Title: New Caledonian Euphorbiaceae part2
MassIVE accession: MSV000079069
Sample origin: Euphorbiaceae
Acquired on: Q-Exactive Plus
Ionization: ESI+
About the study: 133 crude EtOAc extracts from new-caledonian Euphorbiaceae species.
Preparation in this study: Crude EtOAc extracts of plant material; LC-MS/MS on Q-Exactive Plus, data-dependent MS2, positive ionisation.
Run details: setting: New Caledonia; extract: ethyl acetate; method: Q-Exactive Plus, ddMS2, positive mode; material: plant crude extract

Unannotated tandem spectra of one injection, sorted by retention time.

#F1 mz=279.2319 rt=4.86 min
261.1122:26 | 207.0652:30 | 205.0494:36 | 177.0547:39 | 149.0234:29 | 137.0595:20 | 113.0964:25 | 109.1015:32 | 107.0860:21 | 99.0808:22 | 95.0860:84 | 93.0703:21 | 85.1017:38 | 81.0704:100 | 71.0861:35 | 69.0705:21 | 67.0549:72 | 63.8956:25

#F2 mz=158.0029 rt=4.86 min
158.0026:2 | 146.9613:4 | 135.9454:6 | 133.9748:5 | 130.0080:2 | 128.9509:12 | 125.0027:100 | 117.9598:12 | 115.9643:25 | 106.9923:91 | 102.0917:4 | 97.0080:32 | 92.9487:3 | 90.9481:2 | 78.9976:17 | 76.9335:4 | 74.9381:9 | 55.9351:10

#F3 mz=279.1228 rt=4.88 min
261.1122:82 | 243.1015:65 | 225.0908:33 | 219.0656:23 | 217.1224:46 | 215.1068:54 | 207.0651:100 | 205.0496:76 | 193.0492:23 | 181.0498:31 | 177.0546:89 | 175.0748:18 | 149.0233:42 | 137.0598:64 | 95.0858:27 | 81.0704:36 | 69.0705:17 | 67.0548:29

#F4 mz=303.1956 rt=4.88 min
259.2055:67 | 243.1747:52 | 189.1273:100 | 173.1323:73 | 161.1331:67 | 159.1167:75 | 145.1013:73 | 135.1170:53 | 135.0805:72 | 133.1013:61 | 121.1012:82 | 119.0856:74 | 109.1017:83 | 107.0858:79 | 105.0703:53 | 95.0859:89 | 81.0705:67 | 69.0706:63

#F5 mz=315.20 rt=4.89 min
270.1932:8 | 269.1896:100 | 95.0859:2 | 60.0451:18

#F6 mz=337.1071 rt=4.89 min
337.1070:13 | 319.0959:15 | 293.1871:13 | 289.0854:37 | 262.0942:3 | 261.0909:35 | 259.0754:5 | 231.0802:10 | 177.0547:7 | 176.0462:9 | 175.0386:5 | 163.0388:5 | 162.0629:3 | 161.0596:73 | 147.0438:6 | 135.0441:49 | 131.0492:100 | 103.0545:5

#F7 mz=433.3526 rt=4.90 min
361.3083:30 | 139.1120:26 | 135.1168:42 | 133.1012:24 | 121.1013:69 | 119.0855:24 | 109.1014:54 | 107.0857:52 | 97.1015:23 | 95.0859:100 | 93.0702:42 | 85.1016:31 | 83.0859:31 | 81.0704:87 | 71.0860:35 | 69.0705:44 | 67.0548:55 | 57.0706:45

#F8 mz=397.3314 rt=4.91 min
361.3098:23 | 211.2056:17 | 135.1168:34 | 133.1012:15 | 121.1013:45 | 109.1014:39 | 107.0858:32 | 97.1015:22 | 95.0859:100 | 93.0702:40 | 85.1016:28 | 83.0859:28 | 81.0704:91 | 79.0547:17 | 71.0861:41 | 69.0705:42 | 67.0548:44 | 57.0706:42

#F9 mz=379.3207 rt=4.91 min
361.3099:28 | 135.1169:32 | 121.1013:64 | 109.1014:39 | 107.0858:41 | 105.0702:20 | 97.1015:23 | 97.0651:20 | 95.0859:100 | 93.0703:56 | 85.1016:29 | 83.0860:29 | 81.0704:98 | 79.0548:29 | 71.0861:42 | 69.0705:48 | 67.0549:58 | 57.0706:44

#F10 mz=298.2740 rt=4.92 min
280.2633:100 | 262.2521:21 | 250.2527:38 | 121.1016:20 | 119.0858:20 | 109.1014:32 | 107.0858:23 | 95.0859:65 | 93.0703:36 | 91.0546:20 | 83.0860:34 | 82.0656:26 | 81.0704:68 | 79.0548:29 | 69.0705:41 | 67.0549:60 | 56.0502:28 | 55.0549:25

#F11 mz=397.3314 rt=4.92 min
361.3098:15 | 135.1169:33 | 121.1013:47 | 109.1015:40 | 107.0858:36 | 97.1016:20 | 97.0652:18 | 95.0859:100 | 93.0703:43 | 85.1017:29 | 83.0860:29 | 81.0704:92 | 79.0547:22 | 71.0861:40 | 69.0705:43 | 67.0549:49 | 57.0706:41 | 55.0549:17

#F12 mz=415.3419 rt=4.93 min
361.3093:16 | 135.1169:37 | 133.1013:17 | 121.1013:50 | 119.0857:100 | 109.1014:39 | 107.0858:36 | 97.1016:18 | 95.0859:92 | 93.0703:43 | 85.1018:21 | 83.0860:29 | 81.0704:65 | 79.0546:15 | 71.0861:31 | 69.0705:33 | 67.0548:43 | 57.0706:33

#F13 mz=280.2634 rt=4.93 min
280.2632:100 | 262.2530:23 | 250.2530:28 | 121.1012:14 | 109.1015:26 | 107.0859:14 | 97.1015:14 | 95.0859:54 | 93.0703:28 | 91.0546:16 | 83.0860:27 | 82.0657:19 | 81.0704:52 | 79.0547:27 | 69.0705:36 | 67.0549:57 | 56.0502:24 | 55.0550:24

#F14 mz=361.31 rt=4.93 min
361.3098:42 | 135.1169:48 | 133.1013:23 | 121.1013:100 | 119.0857:29 | 109.1014:37 | 107.0858:80 | 105.0702:37 | 95.0859:88 | 93.0703:97 | 83.0860:26 | 81.0704:90 | 79.0548:43 | 71.0861:24 | 69.0705:40 | 67.0549:61 | 57.0706:30 | 55.0549:21

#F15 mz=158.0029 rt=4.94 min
146.9614:3 | 135.9700:2 | 135.9454:5 | 133.9747:5 | 128.9509:11 | 125.0027:100 | 117.9597:12 | 115.9643:29 | 106.9923:94 | 102.0917:4 | 97.0080:31 | 92.9486:3 | 90.9482:2 | 78.9976:18 | 76.9335:4 | 74.9381:10 | 72.0450:2 | 55.9351:9

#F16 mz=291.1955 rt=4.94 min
291.1948:23 | 245.1897:18 | 193.1225:37 | 179.1069:12 | 177.0910:16 | 175.1118:26 | 151.1118:26 | 141.0911:11 | 131.0856:11 | 107.0859:16 | 107.0496:19 | 99.0808:80 | 95.0860:22 | 95.0496:22 | 93.0703:14 | 91.0548:11 | 81.0704:16 | 71.0862:100

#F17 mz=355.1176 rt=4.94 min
355.1162:2 | 289.0853:5 | 261.0909:6 | 231.0807:2 | 173.0596:3 | 161.0597:11 | 136.0465:3 | 135.0440:100 | 131.0492:18

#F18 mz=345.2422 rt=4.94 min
345.2398:100 | 299.1278:14 | 285.2213:8 | 201.1636:20 | 173.1325:10 | 161.1326:9 | 159.1169:15 | 147.1169:30 | 145.1011:12 | 133.1012:18 | 121.1012:15 | 119.0856:10 | 109.1016:11 | 107.0858:21 | 105.0700:8 | 95.0860:19 | 93.0704:19 | 81.0703:10

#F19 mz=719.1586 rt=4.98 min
719.1533:13 | 660.1367:13 | 659.1377:58 | 641.1259:5 | 614.0948:5 | 599.1183:6 | 565.1087:4 | 519.0906:27 | 511.0677:4 | 465.2625:4 | 463.1010:8 | 460.0704:5 | 459.0681:100 | 379.0181:4 | 325.0693:5 | 205.0466:5 | 191.0311:36 | 179.0333:6

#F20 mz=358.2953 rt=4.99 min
280.2635:11 | 262.2529:12 | 133.1012:5 | 124.0395:7 | 109.1013:10 | 102.0552:24 | 95.0860:14 | 94.0656:6 | 93.0703:7 | 83.0860:7 | 81.0704:15 | 80.0500:7 | 79.0546:5 | 74.0606:8 | 69.0705:10 | 67.0548:9 | 60.0451:100 | 56.0501:7

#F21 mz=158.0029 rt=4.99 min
148.0184:3 | 146.9613:3 | 135.9698:2 | 135.9453:5 | 133.9746:5 | 130.0078:2 | 128.9508:9 | 125.0026:100 | 117.9597:13 | 115.9643:31 | 106.9922:88 | 102.0916:4 | 97.0079:32 | 92.9486:4 | 78.9975:17 | 76.9334:4 | 74.9381:11 | 55.9351:9

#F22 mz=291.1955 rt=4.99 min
273.1852:49 | 161.0962:53 | 147.0802:88 | 145.1010:75 | 135.0807:36 | 133.1012:38 | 131.0854:43 | 121.1014:39 | 119.0856:100 | 107.0856:50 | 105.0701:35 | 97.1016:38 | 95.0859:39 | 93.0703:34 | 91.0546:43 | 81.0704:68 | 79.0548:50 | 55.0550:41

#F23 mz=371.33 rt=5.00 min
335.1264:3 | 305.1166:2 | 304.1094:4 | 269.2672:6 | 268.2632:86 | 199.0749:2 | 161.0597:12 | 152.0789:6 | 151.0753:100 | 149.0235:2 | 135.0440:16 | 131.0492:18

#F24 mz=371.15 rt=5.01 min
335.1267:2 | 304.1087:3 | 269.2664:3 | 268.2632:77 | 199.0760:2 | 161.0596:11 | 152.0785:4 | 151.0753:100 | 135.0441:15 | 131.0492:16 | 95.0859:2

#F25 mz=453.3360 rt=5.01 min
215.1791:45 | 213.1636:44 | 201.1635:100 | 189.1638:83 | 187.1482:77 | 173.1325:48 | 159.1166:70 | 145.1012:65 | 135.1168:42 | 133.1012:85 | 123.1172:42 | 121.1012:80 | 119.0856:86 | 109.1014:75 | 107.0857:86 | 95.0859:89 | 93.0703:50 | 81.0703:47

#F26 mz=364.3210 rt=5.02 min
364.3206:27 | 273.2618:2 | 272.2581:36 | 257.2663:3 | 256.2632:56 | 254.2478:4 | 242.2476:13 | 118.0865:6 | 102.0916:5 | 92.0579:2 | 91.0546:100 | 88.0761:9 | 86.0605:3 | 70.0658:2 | 57.0705:2

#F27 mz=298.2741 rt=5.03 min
280.2632:100 | 250.2530:36 | 133.1015:19 | 119.0851:18 | 109.1012:32 | 107.0859:22 | 97.1016:23 | 95.0859:71 | 93.0704:33 | 91.0548:21 | 83.0860:38 | 82.0655:22 | 81.0704:68 | 79.0547:29 | 69.0704:52 | 67.0549:53 | 56.0502:24 | 55.0549:28

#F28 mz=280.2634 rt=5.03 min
280.2632:100 | 262.2530:24 | 250.2528:28 | 121.1011:14 | 109.1014:29 | 107.0857:16 | 97.1015:19 | 95.0859:61 | 93.0703:28 | 91.0546:20 | 83.0860:32 | 82.0656:23 | 81.0704:69 | 79.0547:32 | 69.0705:54 | 67.0549:56 | 56.0502:24 | 55.0550:27

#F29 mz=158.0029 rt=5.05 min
146.9613:3 | 135.9700:2 | 135.9453:5 | 133.9746:6 | 130.0082:3 | 128.9509:10 | 125.0027:100 | 117.9597:12 | 116.9732:2 | 115.9643:31 | 106.9923:89 | 102.0917:5 | 97.0080:31 | 92.9485:4 | 78.9976:17 | 76.9335:4 | 74.9381:11 | 55.9351:8

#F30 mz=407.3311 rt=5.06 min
213.1638:26 | 201.1636:29 | 189.1638:26 | 187.1481:100 | 175.1481:25 | 173.1326:31 | 159.1168:25 | 145.1012:42 | 133.1013:28 | 125.0962:26 | 121.1014:35 | 119.0858:49 | 109.1015:42 | 107.0858:42 | 105.0702:24 | 95.0860:58 | 93.0704:23 | 81.0704:30

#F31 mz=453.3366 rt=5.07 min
215.1794:75 | 203.1791:41 | 201.1638:78 | 189.1637:84 | 187.1481:61 | 175.1482:42 | 161.1325:57 | 159.1169:62 | 147.1170:56 | 145.1011:55 | 135.1169:43 | 133.1013:64 | 121.1013:59 | 119.0857:81 | 109.1015:65 | 107.0859:77 | 95.0859:100 | 81.0704:52

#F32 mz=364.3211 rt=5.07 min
364.3211:25 | 272.2584:36 | 257.2667:3 | 256.2635:52 | 254.2488:4 | 242.2481:13 | 121.1016:3 | 118.0863:6 | 107.0860:3 | 102.0917:5 | 95.0862:4 | 92.0580:2 | 91.0547:100 | 88.0760:8 | 86.0607:3 | 81.0704:4 | 71.0863:3 | 57.0706:5

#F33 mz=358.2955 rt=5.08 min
280.2637:10 | 262.2529:14 | 121.1015:4 | 109.1017:6 | 107.0861:4 | 102.0554:23 | 95.0860:13 | 94.0656:5 | 93.0704:6 | 83.0861:6 | 81.0705:11 | 80.0500:6 | 74.0607:9 | 69.0705:7 | 67.0549:8 | 63.9591:5 | 60.0451:100 | 56.0502:7

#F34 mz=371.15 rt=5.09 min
335.1266:2 | 269.2665:3 | 268.2634:100 | 161.0597:11 | 152.0790:4 | 151.0754:93 | 135.0441:15 | 131.0493:18 | 121.1013:2 | 109.1015:3 | 97.1015:2 | 95.0860:4 | 83.0861:2 | 81.0705:3 | 71.0861:3 | 69.0704:3 | 67.0549:3 | 57.0706:4

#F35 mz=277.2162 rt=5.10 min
277.2161:42 | 149.1325:35 | 135.1169:51 | 133.1013:30 | 121.1014:53 | 119.0858:30 | 111.0807:36 | 109.1015:33 | 107.0859:73 | 95.0860:57 | 93.0703:100 | 91.0546:27 | 83.0861:29 | 81.0704:65 | 79.0548:49 | 69.0706:30 | 67.0549:51 | 55.0550:30

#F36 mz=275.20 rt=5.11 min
275.2002:100 | 159.1169:29 | 147.1167:57 | 145.1011:31 | 133.1012:64 | 131.0855:31 | 121.1012:26 | 121.0650:27 | 119.0857:48 | 109.0649:24 | 107.0858:32 | 105.0702:54 | 95.0859:42 | 93.0702:35 | 91.0546:30 | 81.0704:43 | 69.0705:27 | 67.0548:21

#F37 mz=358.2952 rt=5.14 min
280.2632:11 | 262.2525:11 | 133.1010:5 | 121.1014:7 | 109.1014:7 | 107.0856:8 | 102.0553:23 | 95.0859:18 | 93.0703:7 | 91.0547:5 | 83.0860:5 | 81.0704:14 | 80.0499:6 | 74.0606:7 | 69.0706:9 | 67.0548:9 | 64.0961:18 | 60.0451:100

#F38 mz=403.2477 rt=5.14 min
285.2213:40 | 267.2103:20 | 227.1791:28 | 201.1636:100 | 187.1480:30 | 177.1270:34 | 173.1327:22 | 159.1165:26 | 147.1168:30 | 145.1011:28 | 137.0962:26 | 133.1010:29 | 121.1012:32 | 109.1014:31 | 107.0858:39 | 101.0237:22 | 95.0859:26 | 81.0704:23

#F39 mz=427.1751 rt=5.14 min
410.1674:7 | 409.1641:57 | 392.1567:8 | 391.1535:62 | 381.1692:33 | 373.1433:12 | 365.1743:36 | 364.1620:12 | 363.1586:100 | 349.1060:7 | 345.1481:10 | 309.1116:25 | 307.0959:13 | 227.0699:7 | 205.0858:20 | 188.0829:9 | 187.0751:9 | 177.0909:28

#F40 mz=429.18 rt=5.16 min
411.1703:19 | 410.1677:52 | 393.1598:21 | 392.1571:63 | 383.1759:10 | 382.1727:32 | 374.1466:14 | 367.1812:13 | 366.1776:40 | 365.1655:32 | 364.1622:100 | 346.1518:12 | 310.1151:23 | 308.0996:14 | 206.0893:13 | 205.0858:12 | 178.0943:16 | 177.0910:20

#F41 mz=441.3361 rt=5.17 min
441.3364:37 | 215.1429:19 | 203.1430:32 | 199.1480:14 | 187.1479:14 | 185.1322:14 | 175.1481:12 | 149.1324:14 | 137.1325:90 | 135.1168:16 | 123.1169:41 | 121.1012:17 | 109.1015:44 | 107.0860:16 | 95.0859:100 | 81.0704:63 | 69.0704:14 | 57.0706:12

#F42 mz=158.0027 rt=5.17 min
148.0184:2 | 146.9612:2 | 135.9700:3 | 135.9454:4 | 133.9746:6 | 130.0080:2 | 128.9508:9 | 125.0026:100 | 117.9597:14 | 115.9642:33 | 106.9922:93 | 102.0917:5 | 97.0079:32 | 92.9485:4 | 78.9975:18 | 76.9335:5 | 74.9381:13 | 55.9351:7

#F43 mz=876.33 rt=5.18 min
807.6777:2 | 679.8698:2 | 450.1607:43 | 449.1568:100 | 345.8270:2 | 74.0607:3 | 63.9601:24 | 63.9563:6

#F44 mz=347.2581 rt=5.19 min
329.2467:31 | 203.1792:100 | 201.1636:34 | 161.1325:23 | 159.1168:32 | 147.1168:40 | 139.0753:60 | 135.1168:53 | 133.1012:42 | 121.1013:54 | 119.0857:34 | 111.0807:52 | 109.1014:26 | 107.0858:49 | 101.0601:37 | 95.0859:47 | 93.0703:25 | 81.0703:21

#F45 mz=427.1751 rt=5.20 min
410.1667:7 | 409.1645:58 | 392.1567:7 | 391.1539:65 | 381.1702:32 | 373.1427:14 | 365.1746:40 | 364.1621:11 | 363.1591:100 | 349.1064:7 | 345.1476:14 | 309.1124:23 | 307.0962:12 | 283.1334:5 | 205.0863:21 | 188.0823:10 | 187.0756:8 | 177.0909:26

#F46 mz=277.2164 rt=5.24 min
277.2161:37 | 149.1325:45 | 147.1168:23 | 135.1170:91 | 133.1013:27 | 121.1014:95 | 119.0859:22 | 109.1016:20 | 107.0859:71 | 105.0701:19 | 95.0860:44 | 93.0703:100 | 83.0862:20 | 81.0704:59 | 79.0548:54 | 69.0706:28 | 67.0549:42 | 55.0550:16

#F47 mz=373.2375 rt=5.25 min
373.2369:13 | 303.1588:52 | 302.1481:5 | 301.1432:10 | 288.1355:7 | 245.0807:7 | 233.0807:100 | 218.0573:6 | 215.0701:8 | 201.0548:17 | 194.1302:6 | 152.0833:9 | 151.0754:6 | 138.0676:24 | 137.0597:24 | 125.0600:5 | 123.0442:11 | 71.0861:11

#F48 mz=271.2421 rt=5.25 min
271.2418:100 | 215.1795:38 | 201.1639:37 | 187.1482:27 | 175.1481:28 | 173.1324:26 | 163.1482:27 | 161.1324:36 | 159.1168:41 | 149.1325:27 | 147.1169:22 | 145.1011:25 | 121.1014:33 | 119.0856:31 | 109.1015:50 | 107.0858:30 | 95.0859:56 | 81.0704:35

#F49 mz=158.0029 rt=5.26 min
148.0183:2 | 146.9612:2 | 135.9701:3 | 135.9454:4 | 133.9747:7 | 130.0080:2 | 128.9508:8 | 125.0026:100 | 117.9597:17 | 115.9643:38 | 106.9922:92 | 102.0916:5 | 97.0080:31 | 92.9485:4 | 78.9976:17 | 76.9335:5 | 74.9381:15 | 55.9351:8

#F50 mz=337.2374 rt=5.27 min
295.2269:22 | 277.2163:39 | 193.1224:31 | 161.0598:27 | 157.1222:18 | 139.1118:44 | 135.0443:18 | 131.0493:35 | 123.1170:35 | 121.1014:32 | 109.1015:27 | 107.0859:22 | 95.0859:39 | 93.0704:25 | 81.0704:100 | 79.0548:17 | 69.0705:25 | 67.0549:59

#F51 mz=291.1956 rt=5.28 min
147.1168:39 | 145.1013:50 | 133.1011:36 | 131.0854:34 | 121.1012:46 | 119.0858:61 | 117.0700:41 | 109.1017:35 | 107.0859:56 | 105.0703:52 | 95.0860:57 | 93.0703:44 | 91.0549:55 | 81.0705:69 | 79.0547:37 | 69.0705:39 | 67.0548:56 | 57.0343:100

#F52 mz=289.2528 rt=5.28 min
289.2522:50 | 271.2420:43 | 201.1638:29 | 179.1431:65 | 175.1482:34 | 161.1325:100 | 147.1169:60 | 135.1169:30 | 133.1013:48 | 123.1170:30 | 121.1014:56 | 119.0857:45 | 109.1015:75 | 107.0858:77 | 95.0860:72 | 83.0860:28 | 81.0704:50 | 69.0705:56

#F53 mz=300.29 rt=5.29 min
300.2895:100 | 282.2792:8 | 252.2685:5 | 163.1117:7 | 149.0962:8 | 135.1174:6 | 121.1014:10 | 107.0858:6 | 104.0709:57 | 95.0860:8 | 93.0704:6 | 85.1017:8 | 81.0705:6 | 71.0861:12 | 69.0705:7 | 63.9990:10 | 58.0658:37 | 57.0706:18

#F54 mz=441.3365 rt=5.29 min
189.1631:27 | 187.1485:30 | 185.1329:26 | 177.1278:32 | 173.1327:29 | 163.1484:24 | 161.1324:37 | 147.1168:26 | 135.1168:43 | 133.1013:34 | 123.1168:44 | 121.1012:56 | 119.0858:32 | 109.1014:86 | 107.0858:53 | 95.0859:100 | 81.0704:48 | 69.0704:31

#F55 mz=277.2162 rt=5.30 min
277.2162:24 | 149.1326:33 | 147.1169:14 | 135.1169:69 | 133.1012:19 | 121.1013:70 | 119.0859:16 | 109.1014:18 | 107.0858:66 | 105.0701:15 | 95.0859:34 | 93.0703:100 | 91.0547:14 | 81.0704:43 | 79.0548:52 | 69.0705:19 | 67.0548:33 | 55.0549:12

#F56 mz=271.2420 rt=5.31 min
271.2419:100 | 215.1793:37 | 201.1637:40 | 187.1483:21 | 175.1480:25 | 173.1324:27 | 163.1483:23 | 161.1325:30 | 159.1168:33 | 149.1325:21 | 133.1011:29 | 123.1170:22 | 121.1014:26 | 119.0857:29 | 109.1014:41 | 107.0858:27 | 95.0860:42 | 81.0705:23

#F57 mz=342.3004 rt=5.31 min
298.2738:8 | 280.2631:15 | 240.2325:9 | 123.1169:5 | 121.1015:6 | 119.0857:6 | 109.1014:7 | 107.0861:6 | 97.1018:5 | 95.0859:15 | 88.0762:61 | 83.0861:6 | 81.0705:12 | 79.0549:5 | 69.0706:10 | 67.0548:8 | 60.0451:100 | 57.0707:5

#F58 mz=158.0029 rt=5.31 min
148.0184:2 | 146.9612:3 | 135.9701:3 | 135.9455:4 | 133.9747:7 | 130.0080:2 | 128.9509:8 | 125.0027:100 | 117.9597:18 | 115.9643:42 | 106.9923:88 | 102.0917:5 | 97.0080:32 | 92.9485:5 | 78.9976:16 | 76.9335:5 | 74.9381:16 | 55.9351:7

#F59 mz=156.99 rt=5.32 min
142.0777:3 | 133.9746:18 | 125.0026:36 | 116.9726:2 | 115.9643:100 | 106.9922:31 | 97.0080:11 | 92.9485:10 | 78.9975:7 | 74.9381:30

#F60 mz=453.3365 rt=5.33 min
213.1642:37 | 201.1637:100 | 189.1637:87 | 187.1478:57 | 175.1482:42 | 161.1325:36 | 159.1168:70 | 147.1169:43 | 145.1012:60 | 135.1169:41 | 133.1013:57 | 121.1013:75 | 119.0857:79 | 109.1016:56 | 107.0858:85 | 105.0701:46 | 95.0859:79 | 81.0704:42

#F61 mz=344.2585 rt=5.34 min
303.2302:39 | 284.2011:57 | 240.2317:77 | 227.1794:34 | 147.1167:49 | 145.1013:43 | 143.0856:33 | 133.1012:45 | 131.0853:35 | 121.1012:53 | 119.0855:38 | 109.1013:47 | 107.0859:56 | 95.0859:100 | 93.0702:36 | 81.0706:44 | 69.0705:33 | 60.0450:33

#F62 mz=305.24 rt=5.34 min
228.1828:100 | 188.1516:77 | 186.1360:60 | 176.1151:56 | 172.1202:54 | 158.1046:60 | 148.1201:97 | 147.1170:89 | 146.1046:65 | 145.1013:54 | 134.1046:72 | 133.1013:72 | 132.0890:73 | 131.0857:69 | 121.1013:59 | 107.0859:65 | 105.0702:62 | 81.0704:63

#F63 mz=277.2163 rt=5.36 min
277.2169:13 | 149.1326:27 | 135.1169:59 | 133.1014:17 | 121.1015:63 | 119.0859:15 | 109.1015:17 | 107.0859:60 | 105.0702:14 | 95.0860:33 | 93.0704:100 | 91.0548:14 | 83.0862:14 | 81.0705:39 | 79.0548:51 | 69.0706:20 | 67.0549:33 | 55.0550:13

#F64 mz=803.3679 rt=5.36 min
803.3691:4 | 704.3193:6 | 703.3151:40 | 641.3136:5 | 604.2651:15 | 603.2627:100 | 542.2648:2 | 541.2618:21 | 504.2127:7 | 503.2103:68 | 441.2094:18 | 403.1576:14 | 341.1577:5 | 303.1051:6

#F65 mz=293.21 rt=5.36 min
293.2110:100 | 163.1118:24 | 151.1117:100 | 121.1015:19 | 109.1015:29 | 107.0858:18 | 97.1016:17 | 95.0859:42 | 95.0496:61 | 93.0703:24 | 83.0860:17 | 81.0704:48 | 79.0547:17 | 71.0861:27 | 69.0705:25 | 67.0549:34 | 57.0706:66 | 55.0550:26

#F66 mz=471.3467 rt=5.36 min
471.3482:100 | 425.3413:79 | 407.3315:35 | 271.2055:52 | 203.1795:19 | 203.1429:31 | 189.1639:28 | 187.1484:20 | 177.1638:38 | 175.1481:40 | 163.1481:63 | 149.1326:20 | 135.1170:42 | 121.1015:26 | 119.0857:22 | 109.1016:24 | 107.0858:26 | 95.0860:34

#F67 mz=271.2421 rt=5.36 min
271.2419:100 | 215.1794:36 | 201.1639:32 | 187.1482:24 | 175.1482:30 | 173.1325:23 | 163.1480:27 | 161.1325:42 | 159.1169:45 | 149.1325:26 | 145.1013:24 | 123.1170:26 | 121.1014:31 | 119.0858:33 | 109.1015:52 | 107.0859:34 | 95.0859:54 | 81.0704:30

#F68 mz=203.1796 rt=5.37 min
203.1794:100 | 175.1480:12 | 161.1325:23 | 161.0961:10 | 147.1169:46 | 143.0855:9 | 133.1013:35 | 123.1170:8 | 121.1014:24 | 119.0857:29 | 109.1015:40 | 107.0859:34 | 105.0703:26 | 95.0860:56 | 93.0703:21 | 84.9603:17 | 81.0704:23 | 69.0706:8

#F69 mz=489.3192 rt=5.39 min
489.3206:3 | 428.3219:19 | 427.3184:100 | 415.2826:3 | 409.3072:4 | 369.2408:3 | 317.2094:6 | 301.2136:27 | 234.1592:6 | 216.1484:4 | 191.1040:4 | 177.0544:4 | 150.1016:11 | 149.0938:8 | 107.0471:9

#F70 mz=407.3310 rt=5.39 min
229.1588:28 | 215.1794:31 | 213.1639:42 | 201.1638:38 | 187.1482:100 | 175.1482:31 | 173.1326:38 | 159.1169:38 | 149.1325:30 | 145.1013:46 | 133.1013:39 | 121.1014:54 | 119.0858:49 | 109.1015:47 | 107.0859:58 | 105.0702:34 | 95.0860:72 | 81.0704:39

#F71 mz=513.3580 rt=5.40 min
203.1799:38 | 201.1639:100 | 199.1482:37 | 189.1637:86 | 187.1482:73 | 175.1482:58 | 173.1328:41 | 161.1325:45 | 159.1170:48 | 147.1171:45 | 145.1013:51 | 133.1013:76 | 121.1014:78 | 119.0859:73 | 109.1016:67 | 107.0859:62 | 95.0860:99 | 63.9635:37

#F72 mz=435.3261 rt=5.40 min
435.3266:52 | 215.1797:43 | 213.1641:65 | 201.1640:100 | 199.1485:65 | 189.1640:59 | 187.1485:67 | 175.1483:72 | 173.1328:69 | 159.1170:92 | 145.1014:67 | 133.1015:69 | 121.1016:51 | 119.0860:73 | 109.1017:55 | 107.0860:73 | 105.0704:44 | 95.0861:85

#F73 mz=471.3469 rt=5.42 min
203.1438:44 | 201.1638:93 | 189.1639:100 | 187.1480:52 | 177.1644:52 | 175.1484:65 | 173.1332:45 | 161.1331:54 | 159.1168:72 | 135.1169:50 | 133.1013:60 | 121.1014:79 | 119.0857:56 | 109.1014:67 | 107.0859:77 | 95.0861:93 | 81.0706:45 | 64.0436:44

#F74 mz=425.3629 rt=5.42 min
163.1482:16 | 149.1325:19 | 135.1169:25 | 133.1015:15 | 121.1015:48 | 109.1015:44 | 107.0859:39 | 97.1016:18 | 95.0860:100 | 93.0703:28 | 85.1017:21 | 83.0861:29 | 81.0705:68 | 71.0862:28 | 69.0705:33 | 67.0549:38 | 57.0706:29 | 55.0550:16
